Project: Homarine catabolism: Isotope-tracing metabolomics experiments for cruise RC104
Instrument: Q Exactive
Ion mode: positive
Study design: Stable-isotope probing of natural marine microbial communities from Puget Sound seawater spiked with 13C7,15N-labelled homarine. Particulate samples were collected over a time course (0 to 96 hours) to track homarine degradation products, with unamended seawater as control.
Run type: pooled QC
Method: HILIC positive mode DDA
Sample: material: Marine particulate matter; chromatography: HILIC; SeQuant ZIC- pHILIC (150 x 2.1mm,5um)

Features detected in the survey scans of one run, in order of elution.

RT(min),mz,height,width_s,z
4.22,372.2489,2.8e4,41,-
4.22,94.5461,2.8e4,50,-
4.22,128.0465,1.5e4,28,-
4.22,127.0493,1.3e4,22,-
4.25,176.0916,1.6e4,33,-
4.25,194.0672,1.0e4,36,-
4.30,126.0461,8.7e3,31,-
4.32,156.9541,8.0e3,27,-
4.35,211.1076,9.2e3,28,-
4.37,246.0541,1.4e4,25,-
4.37,202.2164,8.9e3,69,-
4.37,253.1181,8.1e3,50,-
4.40,95.0494,9.9e3,8,-
4.42,214.0644,4.2e4,40,-
4.42,157.1699,1.2e4,107,-
4.42,155.0675,8.4e3,24,-
4.47,94.5458,3.0e4,15,-
4.50,144.0654,9.4e3,127,-
4.52,144.1382,4.2e4,27,-
4.52,95.0493,9.6e3,13,-
4.55,232.1541,1.7e4,70,-
4.57,137.0684,1.8e4,29,-
4.57,266.9551,7.9e3,171,-
4.62,226.1292,3.5e4,31,-
4.62,141.0882,1.6e4,22,-
4.62,231.0850,8.3e3,26,-
4.65,94.5460,2.6e4,29,-
4.65,276.1075,1.1e4,51,-
4.72,112.0620,1.9e4,32,-
4.72,95.0494,8.7e3,10,-
4.74,199.1110,8.4e3,32,-
4.77,219.1337,2.8e4,72,-
4.77,176.0351,7.7e3,14,-
4.84,140.1433,9.7e3,41,-
4.86,270.1106,1.3e4,17,-
4.86,270.0978,9.7e3,19,-
4.91,271.1011,7.9e3,30,-
4.93,132.0556,8.0e3,149,-
4.96,120.1020,3.4e4,23,-
4.96,94.5461,3.4e4,10,-
4.96,147.9310,7.5e3,61,-
4.98,269.1008,4.4e4,34,-
4.98,144.9274,2.3e4,167,-
4.98,271.1075,1.3e4,22,-
4.98,258.1698,1.0e4,41,-
4.98,174.1852,7.7e3,66,-
5.01,188.9575,4.9e4,57,-
5.01,84.0579,2.7e4,100,-
5.03,190.9572,4.6e4,57,-
5.03,260.1602,1.8e4,123,-
5.03,140.0560,1.4e4,9,-
5.03,215.1389,7.7e3,129,-
5.06,129.1023,1.1e4,35,-
5.06,146.0811,8.8e3,85,-
5.08,141.0594,1.9e4,26,-
5.08,270.1042,1.7e4,42,-
5.08,347.1491,1.1e4,26,-
5.08,121.0887,7.6e3,116,-
5.11,95.0492,9.1e3,10,-
5.11,149.9307,8.1e3,53,-
5.13,140.0561,1.9e4,18,-
5.13,148.0966,9.5e3,25,-
5.16,119.0353,3.4e4,31,-
5.20,94.5459,3.1e4,23,-
5.20,104.1073,9.0e3,41,-
5.23,198.0793,3.2e4,26,-
5.23,349.1436,1.6e4,29,-
5.23,160.0616,1.3e4,25,-
5.23,278.2111,1.0e4,56,-
5.23,142.0692,9.8e3,31,-
5.23,135.6520,8.8e3,35,-
5.23,146.0636,8.5e3,23,-
5.23,136.4732,7.8e3,31,-
5.25,140.0624,5.2e4,32,-
5.25,247.8843,8.4e3,38,-
5.28,148.0967,1.1e4,15,-
5.33,231.0837,9.7e3,38,-
5.33,385.1463,7.8e3,41,-
5.37,338.0861,8.5e3,20,-
5.37,240.2320,8.3e3,193,-
5.37,404.0317,7.9e3,41,-
5.40,408.2223,2.3e4,36,-
5.40,332.1852,1.1e4,190,-
5.42,116.1071,1.6e4,38,-
5.42,225.0292,9.9e3,13,-
5.45,168.0253,3.4e4,59,-
5.45,277.9216,1.3e4,41,-
5.47,129.0659,1.0e4,35,-
5.50,293.8954,9.2e3,38,-
5.52,245.0952,7.8e3,42,-
5.54,380.1910,2.1e4,52,-
5.54,93.0218,8.9e3,60,-
5.54,199.1692,7.8e3,57,-
5.59,124.0408,4.8e4,22,-
5.59,94.5460,3.4e4,19,-
5.59,215.0890,1.1e4,78,-
5.62,123.9408,2.2e4,71,-
5.62,190.0497,9.1e3,54,-
5.64,143.0814,1.1e4,72,-
5.64,284.2944,9.2e3,39,-
5.66,259.1650,5.7e4,50,1
5.66,94.5459,3.8e4,21,-
5.66,196.1079,3.0e4,9,-
5.66,117.0660,1.4e4,42,-
5.66,199.1803,1.4e4,242,-
5.71,215.0878,1.1e4,16,-
5.71,245.1493,7.6e3,65,-
5.74,138.4755,1.2e4,7,-
5.74,176.1433,9.0e3,41,-
5.74,179.0636,8.1e3,205,-
5.74,353.3521,7.9e3,11,-
5.76,163.0752,7.6e3,196,-
5.78,112.0871,1.5e4,116,-
5.78,145.9844,1.3e4,12,-
5.78,124.0951,1.1e4,18,-
5.78,358.2332,1.1e4,9,-
5.78,304.2842,8.1e3,198,-
5.78,170.1287,7.5e3,23,-
5.81,209.0518,5.4e4,57,-
5.81,84.0579,3.1e4,11,-
5.81,192.9443,2.3e4,61,-
5.81,172.1694,1.3e4,44,-
5.81,420.3313,1.1e4,20,-
5.81,165.0638,9.1e3,5,-
5.82,148.9933,2.5e4,70,-
5.82,208.1695,1.6e4,252,-
5.82,68.0501,1.2e4,48,-
5.82,211.0493,1.1e4,40,-
5.82,708.5107,8.2e3,187,-
5.84,176.0351,1.8e4,22,-
5.84,65.0267,1.4e4,99,-
5.84,140.0105,1.0e4,25,-
5.84,266.9551,7.5e3,5,-
5.87,199.1110,5.2e4,25,-
5.87,95.0495,1.5e4,43,-
5.87,294.2059,1.3e4,9,-
5.87,680.4795,1.1e4,19,-
5.87,60.0581,1.0e4,28,-
5.87,221.1363,8.7e3,13,-
5.87,330.2634,8.6e3,63,-
5.87,371.3626,8.5e3,15,-
5.87,213.0947,7.7e3,12,-
5.89,164.1361,1.5e4,73,-
5.89,143.1542,1.2e4,37,-
5.89,171.0796,9.8e3,17,-
5.89,217.1585,9.0e3,82,-
5.89,107.0858,7.5e3,19,-
5.91,155.0565,1.2e4,16,-
5.91,150.0264,1.1e4,16,-
5.91,208.9182,9.8e3,48,-
5.91,181.1625,8.6e3,15,-
5.94,84.0579,3.3e4,22,-
5.94,400.2437,1.2e4,44,-
5.94,166.0722,1.1e4,30,-
5.94,138.0909,9.7e3,13,-
5.94,168.1229,8.8e3,20,-
5.96,319.0542,2.2e4,78,-
5.96,316.1879,1.4e4,23,-
5.96,215.0888,1.2e4,16,-
5.96,399.3575,7.9e3,39,-
5.98,158.0963,1.1e4,46,-
5.98,278.2023,1.0e4,16,-
5.98,79.0422,1.0e4,30,-
5.98,86.0970,9.1e3,7,-
6.00,190.1016,5.4e4,31,-
6.00,60.0645,4.5e4,53,-
6.00,243.2065,1.6e4,79,-
6.00,242.1576,1.1e4,18,-
6.00,493.3268,1.1e4,17,-
6.00,186.1851,1.0e4,43,-
6.00,427.3888,8.3e3,18,-
6.02,212.1432,4.7e4,22,1
6.02,60.0451,2.0e4,38,-
6.02,189.0982,1.7e4,24,-
6.02,60.0580,1.4e4,18,-
6.02,259.1689,1.1e4,18,-
6.02,156.0492,1.1e4,20,-
6.02,324.2165,1.0e4,47,-
6.02,231.9289,8.2e3,10,-
6.04,240.1421,3.3e4,222,-
6.04,142.0801,1.8e4,30,-
6.04,371.3264,1.7e4,36,-
6.04,123.6638,7.7e3,8,-
6.06,138.0842,3.0e4,13,-
6.06,196.0038,2.6e4,15,-
6.06,102.0585,2.2e4,31,-
6.06,168.0573,2.1e4,14,-
6.06,244.2633,2.0e4,74,-
6.06,78.0344,1.9e4,8,-
6.06,436.3417,1.6e4,22,-
6.06,138.0807,1.3e4,13,-
6.06,288.2894,1.2e4,40,-
6.08,145.6197,5.1e4,16,-
6.08,146.1076,2.8e4,26,-
6.08,340.3481,1.7e4,17,-
6.08,138.2057,1.6e4,24,-
6.08,219.0796,1.5e4,20,-
6.08,95.0494,1.2e4,13,-
6.08,220.1695,1.1e4,69,-
6.11,203.1251,5.8e4,24,-
6.11,141.0735,4.2e4,23,-
6.11,146.0422,3.0e4,15,-
6.11,145.9105,2.1e4,14,-
6.11,315.3003,1.9e4,61,-
6.11,91.0421,1.9e4,31,-
6.11,392.2872,1.4e4,86,-
6.11,428.2751,1.4e4,17,-
6.11,153.0506,1.4e4,20,-
6.11,86.0970,1.2e4,24,-
6.13,100.0793,5.8e4,23,-
6.13,146.5327,4.6e4,11,-
6.13,203.1314,3.6e4,20,-
6.13,142.0683,3.6e4,20,-
6.13,147.0816,2.4e4,20,-
6.13,250.0507,2.2e4,238,-
6.13,107.0607,1.9e4,29,-
6.13,202.1218,1.8e4,17,-
6.13,216.0955,1.3e4,21,-
6.13,99.0760,1.3e4,23,-
6.13,137.1074,1.3e4,23,-
6.13,520.3544,1.2e4,35,-
6.15,383.3992,5.3e4,349,-
6.15,84.0481,2.2e4,22,-
6.15,160.0368,1.8e4,30,-
6.15,399.3575,1.0e4,12,-
6.17,125.0742,4.3e4,30,-
6.17,96.0448,3.7e4,39,-
6.17,340.2672,3.5e4,143,-
6.17,195.1227,2.2e4,33,-
6.17,220.1177,1.5e4,21,-
6.17,98.0717,1.5e4,88,-
6.17,94.0530,1.4e4,14,-
6.17,138.0331,1.3e4,27,-
6.17,313.1430,1.3e4,29,-
6.17,304.2478,1.3e4,25,-
6.17,235.0802,1.2e4,53,-
6.17,138.0766,1.2e4,16,-
6.17,110.0715,1.1e4,112,-
6.17,213.0943,1.0e4,21,-
6.17,176.0177,9.0e3,13,-
6.19,146.1171,4.6e4,32,-
6.19,100.0856,3.7e4,20,-
6.19,110.0603,1.7e4,16,-
6.19,138.0340,1.6e4,10,-
6.19,355.3679,1.4e4,213,-
6.19,97.0400,1.4e4,11,-
6.19,244.1905,1.1e4,27,-
6.19,217.1065,1.1e4,11,-
6.19,89.0602,8.9e3,93,-
6.21,138.0848,3.4e4,20,-
6.21,147.0761,3.1e4,30,-
6.21,146.1084,2.6e4,13,-
6.21,100.0748,2.2e4,19,-
6.21,246.1446,2.2e4,31,-
6.21,273.2533,1.8e4,54,-
6.21,144.1382,1.6e4,18,-
6.21,275.1751,1.5e4,25,-
6.21,199.1804,1.3e4,84,-
6.21,95.0493,1.3e4,6,-
6.21,151.0963,1.2e4,27,-
6.21,229.1910,1.0e4,16,-
6.21,123.6415,1.0e4,33,-
6.21,123.6642,9.4e3,8,-
6.23,212.1432,4.1e4,61,-
6.23,93.0577,2.7e4,14,-
6.23,66.0345,2.4e4,31,-
6.23,179.1622,1.6e4,229,-
6.23,313.1754,1.5e4,97,-
6.23,215.0888,1.5e4,14,-
6.23,158.0810,1.2e4,11,-
6.23,180.1018,9.1e3,71,-
6.25,134.1175,2.7e4,26,-
6.25,384.4025,1.5e4,90,-
6.25,131.1180,1.3e4,11,-
6.25,178.0610,1.3e4,23,-
6.25,135.1017,1.2e4,13,-
6.25,304.2843,1.0e4,21,-
6.27,94.5459,4.5e4,28,-
6.27,126.0662,1.8e4,82,-
6.27,73.0767,1.5e4,10,-
6.27,141.0626,1.5e4,29,-
6.27,101.0713,1.1e4,15,-
6.27,316.1880,9.7e3,41,-
6.27,324.2166,9.5e3,79,-
6.27,475.2967,9.2e3,13,-
6.27,236.0735,8.1e3,43,-
6.30,158.1174,3.9e4,34,-
6.30,62.9824,2.6e4,120,-
6.30,140.1068,1.2e4,16,-
6.30,109.1014,1.1e4,52,-
6.30,240.1452,1.1e4,26,-
6.30,259.1690,9.4e3,65,-
6.32,189.0732,2.3e4,19,-
6.32,274.1217,1.4e4,18,-
6.32,78.9563,1.2e4,96,-
6.32,179.0636,1.0e4,14,-
6.32,182.1176,1.0e4,16,-
6.32,137.9693,9.9e3,11,-
6.32,157.1699,9.5e3,81,-
6.32,158.1538,8.6e3,15,-
6.32,190.0497,8.2e3,42,-
6.34,290.2686,1.5e4,26,-
6.34,536.1649,1.5e4,43,-
6.34,262.1434,9.7e3,28,-
6.34,129.0658,8.7e3,15,-
6.34,316.2843,8.2e3,48,-
6.37,102.0666,3.5e4,19,-
6.37,138.4754,2.8e4,7,-
6.37,166.0497,1.3e4,38,-
6.37,427.3890,9.9e3,13,-
6.37,245.1494,9.8e3,22,-
6.39,195.0876,3.1e4,21,-
6.39,183.0727,1.3e4,7,-
6.39,253.0929,1.2e4,20,-
6.39,156.1019,9.8e3,55,-
6.39,242.2224,9.6e3,41,-
6.39,708.5107,9.5e3,27,-
6.39,294.2061,8.4e3,20,-
6.39,99.0920,8.2e3,42,-
6.41,398.3737,2.3e4,15,-
6.41,145.9854,1.1e4,87,-
6.41,62.0374,1.1e4,18,-
6.41,298.1505,8.5e3,15,-
6.44,216.0964,1.4e4,24,-
6.44,138.0851,1.1e4,20,-
6.44,400.2438,8.0e3,42,-
6.46,138.4755,1.7e4,9,-
6.46,146.5332,1.4e4,8,-
6.46,195.1226,1.4e4,9,-
6.48,226.2105,7.8e3,19,-
6.50,168.1229,7.7e3,54,-
6.52,95.0493,1.4e4,13,-
6.52,199.1076,1.2e4,29,-
6.52,158.0959,8.5e3,72,-
6.55,140.9592,2.9e4,28,-
6.55,162.0759,1.8e4,45,-
6.55,115.5573,1.1e4,31,-
6.55,124.0952,7.9e3,19,-
6.55,242.0441,7.8e3,28,-
6.55,225.9367,7.6e3,17,-
6.57,103.0546,3.5e4,31,-
6.57,218.1385,1.4e4,31,-
6.57,201.0178,1.1e4,31,-
6.57,199.9837,9.8e3,41,-
6.57,284.2945,7.7e3,15,-
6.59,167.0832,1.4e4,20,-
6.59,103.0506,1.2e4,11,-
6.59,165.1386,8.9e3,77,-
6.62,182.1021,1.4e4,19,-
6.62,172.1524,9.1e3,86,-
6.62,210.0500,8.1e3,32,-
6.64,84.0579,2.6e4,16,-
6.64,119.1261,1.6e4,21,-
6.64,205.1182,8.7e3,55,-
6.64,173.1301,8.2e3,25,-
6.64,107.0495,7.8e3,35,-
6.67,128.1310,3.6e4,27,-
6.67,330.0594,1.5e4,25,-
6.67,215.0884,1.1e4,20,-
6.67,270.1085,8.6e3,23,-
6.67,192.1229,7.6e3,31,-
6.68,144.0807,9.5e3,25,-
6.68,213.0938,7.7e3,37,-
6.71,167.0832,1.3e4,13,-
6.71,195.1225,9.8e3,23,-
6.71,121.0780,9.4e3,18,-
6.71,127.1247,9.0e3,23,-
6.76,117.1024,9.5e3,29,-
6.78,142.0516,3.2e4,24,-
6.78,93.0344,7.6e3,57,-
6.83,165.0756,1.8e4,23,-
6.83,131.1624,1.3e4,40,-
6.85,144.9274,1.9e4,73,-
6.90,142.0862,1.4e4,45,-
6.90,210.1336,1.0e4,45,-
6.93,240.1089,9.5e3,24,-
6.95,225.2072,4.3e4,106,-
6.95,175.0016,2.1e4,21,-
6.95,230.0593,8.5e3,9,-
6.98,162.1123,1.1e4,19,-
7.00,198.0985,1.8e4,20,-
7.00,183.1007,1.5e4,26,-
7.00,195.1226,1.1e4,13,-
7.02,140.0495,2.9e4,23,-
7.02,145.0971,1.3e4,26,-
7.02,140.0432,1.0e4,26,-
7.02,110.0352,9.9e3,20,-
7.05,119.0354,9.7e3,22,-
7.05,197.1284,8.2e3,26,-
7.07,150.0774,3.0e4,19,-
7.07,228.2069,8.4e3,64,-
7.09,117.0661,9.3e3,80,-
7.12,139.0726,5.3e4,19,-
7.12,157.0832,3.8e4,22,-
7.12,218.1022,1.0e4,19,-
7.14,253.1180,8.8e3,33,-
7.17,196.0637,1.1e4,21,-
7.17,227.1024,8.8e3,40,-
7.17,147.0875,8.7e3,19,-
7.17,250.0796,8.4e3,20,-
